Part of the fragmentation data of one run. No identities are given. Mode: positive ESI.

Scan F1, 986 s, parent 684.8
428.8 100
429.7 36
358.4 15
359.4 9
354.7 8

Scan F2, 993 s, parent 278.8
204.4 100
166.7 29
278.8 25
148.8 23
259.5 9
260.7 6
233.6 4

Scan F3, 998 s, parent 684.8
428.8 100
429.8 45
354.8 9
358.5 9
359.5 9
355.7 6
684.8 4

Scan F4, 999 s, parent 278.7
204.4 100
166.7 36
148.7 25
260.5 16
278.9 14
233.0 8
242.5 7
85.7 6
269.6 6
219.8 6

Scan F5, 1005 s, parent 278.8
204.6 100
148.7 47
166.6 31
259.7 21
203.9 17
278.7 13
260.8 11
261.6 8
174.8 7
219.8 5

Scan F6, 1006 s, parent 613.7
356.0 100
417.9 98
357.8 77
433.4 73
298.5 72
595.6 60
377.4 52
557.4 43
301.7 43
354.6 40

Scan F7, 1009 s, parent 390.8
148.8 100
278.7 79
166.6 43
260.5 17
112.6 7
259.7 6

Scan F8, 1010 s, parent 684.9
428.8 100
429.8 41
358.4 19
354.5 11
359.5 10
355.5 10
683.1 6
684.7 6
666.4 5

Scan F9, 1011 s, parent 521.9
409.6 100
395.5 47
521.8 8
297.5 7
333.4 6

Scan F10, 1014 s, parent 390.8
148.9 100
278.6 86
166.7 58
260.3 22
166.0 10
112.5 6
277.4 4

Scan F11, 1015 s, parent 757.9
298.4 100
502.6 43
428.7 28
358.4 27
282.5 13
354.6 12
266.7 10
414.6 7
445.8 6
296.8 5

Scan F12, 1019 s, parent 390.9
148.9 100
278.6 86
166.6 53
260.5 22
112.4 7
259.9 5

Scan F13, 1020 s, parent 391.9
278.6 100
148.9 73
260.3 54
166.6 35
112.4 10
259.2 6

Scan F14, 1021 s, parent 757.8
502.6 100
298.5 100
428.7 32
358.3 19
414.7 18
266.7 11
312.4 11
282.5 8
264.6 8
296.9 7

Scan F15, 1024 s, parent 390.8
148.9 100
278.6 63
166.6 48
260.4 18
112.6 5

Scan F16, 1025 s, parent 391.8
278.6 100
148.9 70
260.4 47
166.6 25
259.4 7

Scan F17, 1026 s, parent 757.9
298.4 100
502.7 62
428.8 48
358.3 25
266.4 10
414.8 8
280.9 7
282.5 6
354.8 5
284.6 5

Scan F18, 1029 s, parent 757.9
298.4 100
502.6 69
428.7 42
280.9 15
358.4 14
414.7 10
282.4 7
758.0 6
357.7 6
354.8 5

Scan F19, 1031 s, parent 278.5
260.6 100
204.6 76
166.6 67
203.9 67
148.9 49
278.7 46
259.8 43
242.7 40
245.3 40
249.8 34

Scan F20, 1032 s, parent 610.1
354.8 100
609.7 55
370.8 15
284.7 11
298.5 9
372.5 5

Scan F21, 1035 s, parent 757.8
298.4 100
502.6 75
428.7 42
358.5 33
354.7 15
280.8 14
284.5 7
266.8 6
757.8 6
344.5 5

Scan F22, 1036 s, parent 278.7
204.5 100
148.7 50
166.7 31
260.8 28
278.7 27
259.9 9
203.7 8
112.6 8
243.8 7
250.6 7

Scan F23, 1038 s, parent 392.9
279.7 100
148.9 65
261.5 44
260.4 43
278.7 41
149.9 35
166.6 24
280.7 17
167.6 10
112.4 8

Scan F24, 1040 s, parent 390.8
148.9 100
278.6 78
166.6 45
260.3 22
112.5 5

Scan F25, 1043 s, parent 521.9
409.6 100
395.5 52
521.9 22
351.2 10
297.6 7
408.9 7
333.5 6
365.4 5
221.7 4

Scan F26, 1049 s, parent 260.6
260.9 100
242.7 96
182.5 17
242.0 15
195.9 10
243.6 8
227.4 7
196.7 7
224.8 6
214.6 6

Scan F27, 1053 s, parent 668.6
647.5 100
668.8 80
555.6 68
640.8 63
570.9 39
650.0 38
622.5 30
550.5 28
477.6 24
650.9 14

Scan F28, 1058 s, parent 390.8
148.9 100
278.6 68
166.6 46
260.4 26
112.6 5

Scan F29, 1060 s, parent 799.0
662.2 100
587.7 85
738.8 75
691.7 65
624.7 61
741.3 57
589.9 50
650.5 45
640.1 37
510.7 30

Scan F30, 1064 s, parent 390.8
148.8 100
278.6 79
166.7 48
260.3 23

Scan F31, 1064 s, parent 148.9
148.8 100
130.6 10
72.4 5
104.8 3
116.7 3
56.6 2
134.5 2
58.7 2
146.0 2
71.5 2

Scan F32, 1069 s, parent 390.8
148.9 100
278.6 83
166.6 50
260.3 24
112.6 4

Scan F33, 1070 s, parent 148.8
148.9 100
130.6 10
116.5 7
120.8 6
58.5 6
134.6 4
72.9 2
131.7 2
119.8 2
132.7 2

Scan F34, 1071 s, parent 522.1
409.7 100
395.7 40
521.8 37
409.0 11
395.1 10
333.5 5
365.5 5
351.5 5

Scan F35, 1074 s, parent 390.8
148.9 100
278.6 87
166.7 50
260.6 14
259.9 7

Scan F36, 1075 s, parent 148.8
148.8 100
130.5 23
116.6 14
134.5 5
115.8 4
105.9 3
72.9 3
105.0 3
129.6 2

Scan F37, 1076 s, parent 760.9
504.7 100
298.4 71
300.5 58
503.8 44
299.5 29
430.8 27
742.6 25
502.9 23
358.5 19
428.7 19

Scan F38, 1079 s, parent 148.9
148.8 100
116.5 8
104.7 5
129.7 4
130.6 2
85.8 2
133.9 2
134.6 1
90.2 1
131.3 1

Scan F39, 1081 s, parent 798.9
426.0 100
652.1 90
799.2 85
590.9 85
662.3 83
372.8 67
703.7 66
470.0 63
440.3 57
497.7 38

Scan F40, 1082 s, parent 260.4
260.8 100
242.8 80
242.2 49
224.6 32
182.5 27
196.4 10
202.6 8
239.2 7
245.2 6
233.0 6

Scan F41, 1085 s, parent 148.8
148.8 100
116.6 15
130.6 10
100.3 4
105.7 3
138.8 3
122.7 2
134.8 2
119.7 2
72.8 2

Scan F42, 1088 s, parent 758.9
298.5 100
502.7 80
428.8 41
503.7 22
299.5 19
280.9 17
358.4 16
429.8 11
282.6 8
297.5 8

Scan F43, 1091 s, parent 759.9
298.5 100
503.7 99
299.6 49
504.7 46
502.8 46
428.8 44
429.8 37
430.7 23
300.5 22
358.4 18

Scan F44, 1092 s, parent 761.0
504.7 100
298.5 79
299.5 51
300.5 49
505.7 39
503.7 32
430.8 32
428.8 27
502.6 25
429.8 23

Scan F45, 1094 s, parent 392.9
279.6 100
148.9 85
261.5 60
149.8 57
278.7 52
166.7 31
260.6 30
167.7 13
280.6 12
112.6 11

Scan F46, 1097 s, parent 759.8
298.4 100
503.7 98
502.6 48
429.8 30
504.7 26
428.8 25
299.5 23
300.6 19
359.6 12
430.8 11

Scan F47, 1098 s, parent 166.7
166.8 100
148.7 73
104.7 9
149.5 9
134.6 6
122.8 5
152.7 4
106.8 3

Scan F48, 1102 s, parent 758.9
298.5 100
502.7 94
428.8 52
299.5 28
503.7 26
358.4 16
280.9 15
354.8 13
740.5 13
429.6 9

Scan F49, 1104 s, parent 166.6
166.8 100
148.8 63
148.1 42
138.8 14
149.7 14
152.5 9
83.6 8
106.8 7
119.8 7
92.6 5

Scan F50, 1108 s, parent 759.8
298.5 100
503.8 78
502.8 48
299.5 46
429.8 41
504.8 31
300.4 29
428.8 26
430.8 26
741.4 17

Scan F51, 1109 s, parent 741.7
652.1 100
727.1 52
350.7 39
609.3 38
722.1 32
358.0 30
723.3 27
706.2 26
584.2 23
701.5 23

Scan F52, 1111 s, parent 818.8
220.2 100
748.0 81
788.7 70
755.7 55
716.2 47
657.0 46
686.9 44
680.0 41
819.1 37
801.0 31

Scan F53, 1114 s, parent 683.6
428.8 100
358.4 49
354.8 15
683.6 4

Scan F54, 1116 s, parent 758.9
298.4 100
502.7 92
428.7 52
503.7 31
299.5 22
358.3 14
359.4 12
354.8 12
280.8 11
429.7 11

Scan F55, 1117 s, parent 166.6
166.8 100
148.6 62
120.8 10
134.4 9
138.6 7
152.4 6
104.6 5
83.6 5
151.0 4
137.9 4

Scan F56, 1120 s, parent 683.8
428.7 100
358.5 32
354.8 11
683.8 7

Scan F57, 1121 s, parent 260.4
242.7 100
224.6 35
196.1 13
182.6 13
168.7 11
200.4 9
241.9 8
241.1 7
245.7 7
214.6 5

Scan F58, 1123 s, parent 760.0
298.5 100
503.7 83
428.8 40
504.7 40
502.7 39
429.8 38
299.5 38
300.5 34
430.7 29
358.4 17

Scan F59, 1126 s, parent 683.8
428.7 100
358.5 26
354.8 14
683.8 14
298.5 4

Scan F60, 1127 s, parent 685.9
429.8 100
428.8 72
430.8 49
685.8 18
359.4 13
358.4 10
360.5 10
667.7 8
354.7 8
355.9 6

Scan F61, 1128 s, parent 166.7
166.8 100
148.8 63
152.3 9
104.7 6
120.9 6
148.1 6
149.7 5
120.1 4
134.5 3
83.8 3

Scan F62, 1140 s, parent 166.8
166.8 100
148.8 47
104.4 19
149.7 18
138.7 14
134.5 10
152.2 8
108.9 8
165.1 6
147.9 5

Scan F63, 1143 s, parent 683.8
428.7 100
358.4 29
683.8 11
354.7 9
372.4 4

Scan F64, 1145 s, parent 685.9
430.7 100
428.8 98
429.8 98
358.3 32
360.4 24
685.9 23
359.4 17
354.8 15
355.9 11
445.7 8

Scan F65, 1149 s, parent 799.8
726.4 100
799.6 68
782.8 60
390.9 54
739.7 44
786.0 40
571.0 39
516.8 24
738.2 19
778.2 18

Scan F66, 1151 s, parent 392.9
279.7 100
278.7 85
148.9 84
261.5 64
260.5 50
149.9 38
166.6 36
167.7 15
259.7 10
168.7 7

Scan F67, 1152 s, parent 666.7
636.7 100
649.0 83
562.8 56
275.9 35
648.3 35
666.7 29
526.2 25
586.2 24
459.3 16
637.5 12

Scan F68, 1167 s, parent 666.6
567.7 100
526.1 39
619.8 33
604.7 33
533.2 31
647.9 11

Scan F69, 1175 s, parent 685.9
429.8 100
428.8 72
430.8 55
354.7 18
358.4 14
359.5 14
686.0 12
667.5 11
355.9 10
360.5 9

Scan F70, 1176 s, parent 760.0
298.4 100
503.8 72
504.7 45
502.7 40
299.5 38
428.8 26
300.4 26
430.7 19
358.4 18
429.8 17

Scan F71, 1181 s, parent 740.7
582.0 100
707.8 30
697.0 25
519.6 17
413.0 16
523.2 15
635.7 12
583.0 4

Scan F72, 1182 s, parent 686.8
430.7 100
428.9 64
429.7 53
431.7 23
360.4 21
358.6 19
359.6 11
687.0 10
356.9 9
354.9 9

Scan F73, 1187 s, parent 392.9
279.6 100
148.9 64
278.6 50
260.4 49
261.4 42
149.9 30
166.6 25
167.7 17
112.7 8
262.2 7

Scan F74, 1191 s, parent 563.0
563.0 100
337.6 62
345.5 39
544.8 36
480.5 34
506.1 33
250.8 30
543.8 29
448.9 27
463.0 25

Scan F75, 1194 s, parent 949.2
598.4 100
809.4 68
949.2 67
519.0 55
512.6 49
916.6 38
495.8 26
639.7 26
559.0 25
420.8 22

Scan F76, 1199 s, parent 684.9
428.7 100
429.8 63
358.4 18
359.5 13
684.8 11
354.7 10
355.8 4

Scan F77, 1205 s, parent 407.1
278.6 100
406.9 93
363.5 50
166.6 49
389.6 40
399.7 38
211.4 33
371.7 30
388.7 27
382.3 25

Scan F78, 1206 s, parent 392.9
148.9 100
279.7 93
278.8 67
166.7 42
261.6 31
261.0 31
149.9 30
260.2 21
167.7 17
168.7 10

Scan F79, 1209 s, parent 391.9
278.6 100
148.9 74
260.4 55
166.6 31
259.3 8
112.6 6
277.6 4

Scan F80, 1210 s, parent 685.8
429.7 100
428.7 98
430.8 69
359.5 17
354.7 14
358.5 12
355.8 10
360.4 9
686.0 6
667.2 5

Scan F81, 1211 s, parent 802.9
361.8 100
413.0 45
603.4 45
411.8 38
722.1 35
783.5 34
785.3 31
742.7 29
784.3 28
690.0 22

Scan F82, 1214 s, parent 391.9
278.6 100
148.8 72
260.3 67
166.7 28
112.5 8

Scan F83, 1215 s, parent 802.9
412.9 100
719.6 85
803.1 78
445.7 22
784.0 16
756.0 15
701.1 11
483.0 9
769.6 6

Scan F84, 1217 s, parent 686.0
430.8 100
429.7 80
428.7 72
685.9 28
356.9 17
358.5 16
359.5 12
360.3 11
354.8 8
444.8 6

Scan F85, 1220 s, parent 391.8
278.6 100
148.9 100
260.3 58
166.6 32
112.5 7
259.4 5

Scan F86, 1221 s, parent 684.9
428.8 100
429.8 37
358.5 19
354.8 11
684.7 8
359.5 8
298.3 6
650.5 5
444.7 4
445.5 4

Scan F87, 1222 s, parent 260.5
260.9 100
242.7 78
224.8 15
196.6 6
248.2 6
108.9 6
231.7 5
214.7 5
233.0 4

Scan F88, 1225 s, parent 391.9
278.7 100
148.9 77
260.4 58
166.7 39
112.5 9
259.7 8
258.9 6
278.0 5

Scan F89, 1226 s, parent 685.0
428.8 100
429.8 77
358.5 23
354.8 22
684.9 14
359.5 11
355.7 7
666.7 6
444.8 5

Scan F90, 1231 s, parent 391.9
278.6 100
260.4 62
148.9 59
166.6 29
112.5 10
259.5 5

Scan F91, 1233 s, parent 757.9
298.5 100
502.6 76
428.7 52
358.3 39
757.9 17
280.9 11
297.8 8
282.4 7
312.7 5
414.8 5

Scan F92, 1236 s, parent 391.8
278.6 100
148.9 84
260.4 63
166.6 35
112.4 8

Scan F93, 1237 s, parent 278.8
204.5 100
166.6 52
148.8 38
260.7 29
278.8 25
209.7 16
234.1 15
231.2 14
228.8 12
246.7 9

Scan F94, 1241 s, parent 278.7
204.5 100
166.6 35
278.8 33
149.0 26
260.7 11
261.6 8
146.5 7
248.6 6
138.8 6

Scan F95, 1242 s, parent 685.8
429.8 100
428.8 100
430.8 62
358.4 23
359.5 21
355.7 16
685.9 15
360.5 13
356.9 13
354.9 8

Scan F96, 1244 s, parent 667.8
658.0 100
498.9 44
513.4 25
553.8 23
625.0 19
599.5 17
649.7 14

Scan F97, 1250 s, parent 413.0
413.0 100
366.4 18
298.5 11
394.8 10
380.2 5
376.4 5
359.3 4
248.8 4
395.6 3
396.2 3

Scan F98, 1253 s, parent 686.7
430.7 100
428.7 38
429.7 33
358.8 11
360.4 6
356.8 5
431.8 4
354.6 4

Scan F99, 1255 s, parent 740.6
582.0 100
323.6 90
577.2 76
724.1 41
596.8 40
612.1 36
652.4 23
280.9 22
555.9 22
410.2 16

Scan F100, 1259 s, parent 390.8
278.6 100
148.9 98
166.7 59
260.3 31
112.6 5

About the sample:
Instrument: LCQ Advantage
Sample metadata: treatment: untreated; run type: medium control
Study: Biofilm inhibitor taurolithocholic acid alters colony morphology, specialized metabolism, and virulence of Pseudomonas aeruginosa
Tags: Bile acids, biofilms, taurolithocholic acid
